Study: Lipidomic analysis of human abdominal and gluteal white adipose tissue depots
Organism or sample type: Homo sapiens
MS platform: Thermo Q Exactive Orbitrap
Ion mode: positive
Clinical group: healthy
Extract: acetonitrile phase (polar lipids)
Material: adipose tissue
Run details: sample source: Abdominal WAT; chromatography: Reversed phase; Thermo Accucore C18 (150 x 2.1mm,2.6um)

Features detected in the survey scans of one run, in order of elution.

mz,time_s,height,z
363.2534,1615,1.2e5,-
329.1600,1615,5.9e4,-
326.3425,1615,5.6e4,-
281.2118,1615,5.3e4,-
518.4338,1615,4.9e4,-
433.3323,1618,1.3e5,-
476.3308,1618,6.0e4,-
874.7876,1618,5.9e4,-
389.2692,1618,5.6e4,-
252.2042,1618,4.5e4,-
637.3066,1621,1.8e5,-
388.3431,1621,1.1e5,-
592.5426,1621,9.8e4,-
537.1677,1621,8.1e4,-
363.1724,1621,6.0e4,-
797.7434,1621,5.7e4,-
415.2123,1621,5.4e4,-
405.2645,1621,5.0e4,-
296.2310,1621,4.7e4,-
648.4640,1623,9.0e4,-
359.8595,1623,8.8e4,-
701.2560,1623,7.6e4,-
432.3329,1623,7.4e4,-
687.4435,1623,6.4e4,-
448.2817,1623,5.1e4,-
332.9998,1623,4.7e4,-
448.3514,1626,8.6e4,-
282.2798,1626,7.4e4,-
311.1273,1626,7.1e4,-
659.5146,1626,4.8e4,-
454.8666,1626,4.8e4,-
300.2176,1626,4.7e4,-
347.3162,1626,4.7e4,-
446.3485,1626,4.6e4,-
274.8819,1629,9.0e4,-
459.3032,1629,9.0e4,-
627.2375,1629,6.3e4,-
391.3420,1629,4.7e4,-
311.1047,1629,4.2e4,-
333.3352,1631,7.4e4,-
774.2749,1631,5.9e4,-
417.8185,1631,5.8e4,-
879.8220,1631,5.6e4,-
507.1394,1631,5.1e4,-
383.3164,1631,4.9e4,-
699.5976,1634,6.3e4,-
281.8433,1637,4.8e4,-
701.7946,1637,4.4e4,-
419.2480,1639,2.6e5,-
638.3102,1639,8.2e4,-
291.8721,1639,7.1e4,-
404.8226,1639,6.3e4,-
303.2901,1639,6.1e4,-
613.1843,1639,5.8e4,-
833.2431,1639,5.7e4,-
852.7323,1639,5.1e4,-
550.2190,1642,9.9e4,-
311.2951,1642,5.9e4,-
409.3730,1642,5.8e4,-
761.2222,1642,5.3e4,-
256.8214,1642,5.0e4,-
902.8188,1642,4.2e4,-
419.8153,1645,5.9e4,-
559.5180,1645,5.7e4,-
837.7381,1645,5.5e4,-
305.1730,1645,4.6e4,-
555.7910,1645,4.5e4,-
696.5789,1645,4.5e4,-
289.2744,1647,1.2e5,-
332.8405,1647,7.2e4,-
820.7406,1647,5.9e4,-
325.2006,1647,5.5e4,-
317.3056,1647,5.0e4,-
886.7689,1647,4.4e4,-
618.3499,1650,2.2e5,-
485.8064,1650,5.8e4,-
657.5873,1650,5.4e4,-
390.7999,1650,4.5e4,-
284.9619,1653,2.8e5,-
376.2702,1655,1.2e5,-
551.5044,1655,1.0e5,-
450.3587,1655,8.8e4,-
361.8565,1655,5.8e4,-
264.8531,1655,5.7e4,-
266.8502,1655,5.7e4,-
557.4464,1658,8.9e4,-
774.2745,1658,5.6e4,-
338.3425,1658,5.2e4,-
907.7798,1658,4.9e4,-
495.8350,1661,1.3e5,-
504.3212,1661,6.1e4,-
518.3705,1661,5.8e4,-
794.7246,1661,5.7e4,-
349.2369,1661,4.2e4,-
301.9009,1663,9.3e4,-
334.8375,1663,6.2e4,-
613.5611,1666,7.9e4,-
352.9846,1666,5.5e4,-
528.7719,1666,5.4e4,-
328.0121,1669,1.4e5,-
468.8161,1669,1.2e5,-
288.9559,1669,9.8e4,-
908.7915,1669,5.4e4,-
660.2920,1669,5.3e4,-
460.2935,1669,5.2e4,-
298.2463,1671,5.6e4,-
454.8664,1671,5.2e4,-
319.2849,1674,1.0e5,-
601.5245,1674,5.8e4,-
305.1731,1674,4.9e4,-
478.1794,1676,8.8e4,-
281.2117,1676,6.0e4,-
577.5201,1676,5.5e4,-
310.2378,1676,4.7e4,-
344.8664,1679,1.7e5,-
253.1805,1679,1.2e5,-
402.3584,1679,6.7e4,-
427.2462,1679,5.9e4,-
269.1370,1679,5.5e4,-
252.2041,1679,4.6e4,-
413.2384,1679,4.2e4,-
328.0821,1682,2.6e5,-
420.3198,1682,1.6e5,-
470.8129,1682,1.3e5,-
460.3645,1682,1.0e5,-
429.8444,1682,8.9e4,-
659.5146,1682,6.5e4,-
596.7592,1682,4.7e4,-
422.3272,1684,1.4e5,-
497.8320,1684,7.7e4,-
684.6143,1684,4.5e4,-
257.1905,1687,1.3e5,-
313.0978,1687,1.1e5,-
314.2778,1687,7.7e4,-
261.1492,1687,6.7e4,-
326.3424,1687,5.7e4,-
251.0007,1690,2.5e5,-
295.2126,1690,7.2e4,-
329.3614,1690,5.3e4,-
480.3696,1690,4.9e4,-
351.2528,1690,4.8e4,-
400.8284,1692,1.6e5,-
892.7972,1692,1.4e5,-
584.5262,1692,8.5e4,-
356.3893,1692,5.8e4,-
504.3211,1692,5.4e4,-
614.9028,1692,5.0e4,-
532.3857,1692,4.9e4,-
585.4777,1695,5.9e4,-
456.3180,1695,5.1e4,-
855.7428,1695,4.9e4,-
298.2025,1698,5.4e4,-
894.8109,1700,6.2e4,-
304.2489,1700,5.4e4,-
414.8507,1700,5.2e4,-
559.5180,1700,5.2e4,-
761.2217,1700,5.0e4,-
516.3916,1703,5.3e4,-
383.3163,1703,5.0e4,-
447.2794,1706,3.0e5,-
606.7883,1706,1.1e5,-
631.8103,1706,1.0e5,-
565.8199,1706,7.8e4,-
566.5719,1706,5.2e4,-
908.7908,1706,4.6e4,-
548.3479,1706,4.5e4,-
396.3679,1708,2.1e5,-
285.2430,1708,9.2e4,-
353.2306,1708,6.4e4,-
330.2644,1708,6.3e4,-
344.2993,1708,5.1e4,-
325.2378,1708,4.9e4,-
584.4746,1711,1.7e5,-
427.8475,1711,1.4e5,-
536.8037,1711,1.3e5,-
303.2900,1711,6.4e4,-
457.2756,1711,5.8e4,-
550.5114,1711,5.4e4,-
267.1208,1711,5.1e4,-
674.4126,1714,1.6e5,-
267.1725,1714,1.6e5,-
674.7757,1714,9.2e4,-
876.7374,1716,5.8e4,-
701.7950,1716,5.1e4,-
370.1292,1719,1.7e5,-
890.7826,1719,1.1e5,-
271.1159,1719,6.3e4,-
657.5869,1719,5.2e4,-
332.9998,1719,4.5e4,-
571.4619,1722,1.2e5,-
862.7517,1722,7.6e4,-
270.3161,1722,6.2e4,-
341.2329,1722,5.5e4,-
660.2921,1722,5.4e4,-
402.3586,1722,5.2e4,-
331.2251,1722,4.8e4,-
409.2575,1722,4.6e4,-
453.3990,1724,8.3e4,-
531.4094,1724,6.3e4,-
329.1598,1724,5.3e4,-
833.2431,1724,5.1e4,-
410.9408,1724,4.9e4,-
404.3016,1727,9.0e4,-
391.3419,1727,7.4e4,-
460.2936,1727,5.0e4,-
268.1995,1729,9.3e4,-
280.1631,1732,2.4e5,-
402.8253,1732,1.4e5,-
401.2184,1732,1.3e5,-
619.3534,1732,8.8e4,-
761.2223,1732,6.2e4,-
808.7527,1732,6.0e4,-
684.4906,1735,6.1e4,-
820.7400,1735,5.2e4,-
310.2374,1735,5.1e4,-
341.0943,1737,7.0e4,-
336.2387,1737,6.1e4,-
852.7314,1737,5.3e4,-
298.2461,1737,5.2e4,-
305.1731,1737,5.0e4,-
389.2692,1737,4.9e4,-
413.2383,1737,4.8e4,-
866.7812,1740,1.9e5,-
865.7700,1740,1.5e5,-
263.2376,1740,8.6e4,-
698.5942,1740,7.4e4,-
837.7373,1740,7.3e4,-
329.3613,1740,6.8e4,-
670.5636,1740,6.5e4,-
726.6249,1740,6.4e4,-
357.2043,1740,5.7e4,-
647.3849,1743,1.2e5,-
326.3425,1743,6.4e4,-
307.1906,1743,6.4e4,-
383.3163,1743,5.9e4,-
313.2743,1745,3.6e5,-
311.2951,1748,5.6e4,-
532.9003,1748,5.5e4,-
418.3496,1748,4.8e4,-
268.2124,1751,1.1e5,-
337.2166,1751,8.3e4,-
464.3748,1751,6.2e4,-
684.6139,1751,5.7e4,-
317.3056,1751,5.4e4,-
696.5788,1751,5.0e4,-
344.2992,1751,4.9e4,-
256.2641,1753,1.6e5,-
563.8228,1753,1.2e5,-
263.0821,1753,9.2e4,-
541.4518,1753,8.2e4,-
633.8074,1753,7.3e4,-
353.2307,1753,6.1e4,-
414.8507,1753,4.7e4,-
285.2987,1756,8.5e4,-
331.2246,1756,6.3e4,-
657.5869,1759,4.5e4,-
315.2537,1761,9.9e4,-
409.3730,1761,5.7e4,-
332.8405,1761,5.1e4,-
370.2957,1764,7.1e4,-
305.1729,1764,5.5e4,-
372.3201,1767,2.4e5,-
411.1730,1767,1.4e5,-
356.3530,1767,4.5e4,-
627.2374,1769,5.5e4,-
252.1893,1772,1.2e5,-
613.1843,1772,5.2e4,-
660.2921,1775,6.7e4,-
701.7945,1775,6.5e4,-
876.7387,1775,6.4e4,-
803.5446,1775,5.1e4,-
493.1231,1777,5.8e4,-
313.1627,1777,5.6e4,-
774.2745,1777,5.2e4,-
476.9049,1777,4.9e4,-
357.2043,1780,5.5e4,-
291.2536,1783,2.0e5,-
527.4360,1783,1.4e5,-
436.8595,1783,6.1e4,-
399.3480,1783,4.6e4,-
505.8643,1785,2.8e5,-
585.4779,1785,6.3e4,-
835.7731,1785,6.3e4,-
353.9015,1785,5.4e4,-
456.3180,1785,5.1e4,-
369.8886,1788,1.8e5,-
325.2004,1788,5.7e4,-
711.8240,1788,5.1e4,-
566.5718,1788,5.0e4,-
276.8790,1791,6.9e4,-
558.5105,1791,5.6e4,-
852.7304,1791,5.3e4,-
269.2481,1793,1.0e5,-
283.2265,1793,7.1e4,-
906.7761,1793,6.8e4,-
684.4909,1793,5.8e4,-
315.1788,1793,5.2e4,-
538.8009,1796,1.1e5,-
251.1631,1796,1.0e5,-
358.2010,1796,6.0e4,-
670.5634,1796,5.9e4,-
600.4692,1799,1.9e5,-
699.7976,1799,9.6e4,-
615.4873,1799,8.9e4,-
478.9283,1799,8.7e4,-
846.4863,1799,7.8e4,-
450.3586,1799,7.2e4,-
688.5225,1799,7.2e4,-
577.5203,1799,5.0e4,-
333.3006,1801,9.7e4,-
391.3418,1801,6.2e4,-
550.5113,1804,5.9e4,-
586.8718,1804,4.6e4,-
329.1598,1806,5.1e4,-
287.2223,1809,1.0e5,-
356.3893,1809,6.1e4,-
306.2432,1809,5.8e4,-
430.2661,1809,5.5e4,-
267.1209,1809,5.0e4,-
709.8264,1812,1.8e5,-
329.3613,1812,6.4e4,-
601.5245,1812,6.4e4,-
270.3161,1812,5.9e4,-
531.4093,1814,5.8e4,-
481.2848,1814,5.4e4,-
803.5443,1814,5.2e4,-
453.3264,1817,1.8e5,-
305.1731,1817,6.2e4,-
283.1526,1817,5.8e4,-
416.3547,1820,8.3e4,-
956.7553,1820,6.2e4,-
304.2489,1820,4.8e4,-
405.2642,1820,4.7e4,-
558.5107,1822,6.5e4,-
627.2376,1822,5.6e4,-
643.8363,1825,7.8e4,-
537.3962,1825,6.3e4,-
659.5142,1825,6.1e4,-
504.3211,1825,6.0e4,-
253.1422,1825,5.0e4,-
518.3703,1825,4.6e4,-
265.2169,1828,1.1e5,-
356.2891,1828,6.0e4,-
363.1722,1828,6.0e4,-
311.1273,1828,5.2e4,-
412.8541,1830,3.0e5,-
548.8296,1830,2.4e5,-
513.4203,1830,1.0e5,-
575.8485,1830,8.7e4,-
260.9495,1830,8.2e4,-
675.4158,1830,6.4e4,-
307.1904,1830,5.7e4,-
325.2375,1830,5.7e4,-
456.3184,1830,5.4e4,-
353.9017,1830,5.1e4,-
269.1369,1833,5.8e4,-
516.3921,1833,5.7e4,-
312.2536,1833,5.2e4,-
475.4158,1836,7.3e4,-
310.2371,1836,6.3e4,-
905.7610,1838,5.6e4,-
893.8011,1841,8.5e4,-
299.1474,1841,7.5e4,-
476.9051,1841,6.0e4,-
684.4908,1844,6.8e4,-
613.5609,1844,6.7e4,-
699.5978,1844,6.1e4,-
559.5177,1844,5.9e4,-
367.2467,1844,5.5e4,-
251.2010,1849,2.4e5,-
429.2621,1849,1.7e5,-
604.7913,1849,1.2e5,-
585.4777,1849,6.4e4,-
464.8954,1849,6.1e4,-
364.9315,1849,5.8e4,-
668.8767,1849,5.5e4,-
329.1596,1849,5.3e4,-
761.2215,1849,5.1e4,-
342.8694,1852,2.4e5,-
371.8853,1852,6.1e4,-
803.5445,1852,5.2e4,-
684.8046,1854,2.0e5,-
277.1289,1854,1.6e5,-
470.3339,1854,9.0e4,-
532.9003,1854,7.1e4,-
270.2148,1854,6.7e4,-
546.8326,1857,3.9e5,-
275.2587,1857,1.8e5,-
835.7730,1857,7.1e4,-
430.2661,1857,6.2e4,-
273.1855,1860,2.2e5,-
420.9689,1860,1.1e5,-
493.1231,1860,7.1e4,-
894.8105,1860,7.0e4,-
601.4724,1860,6.8e4,-
1110.7903,1860,6.2e4,-
263.1647,1860,6.0e4,-
303.2900,1860,5.9e4,-
600.8900,1860,5.9e4,-
353.9014,1860,5.7e4,-
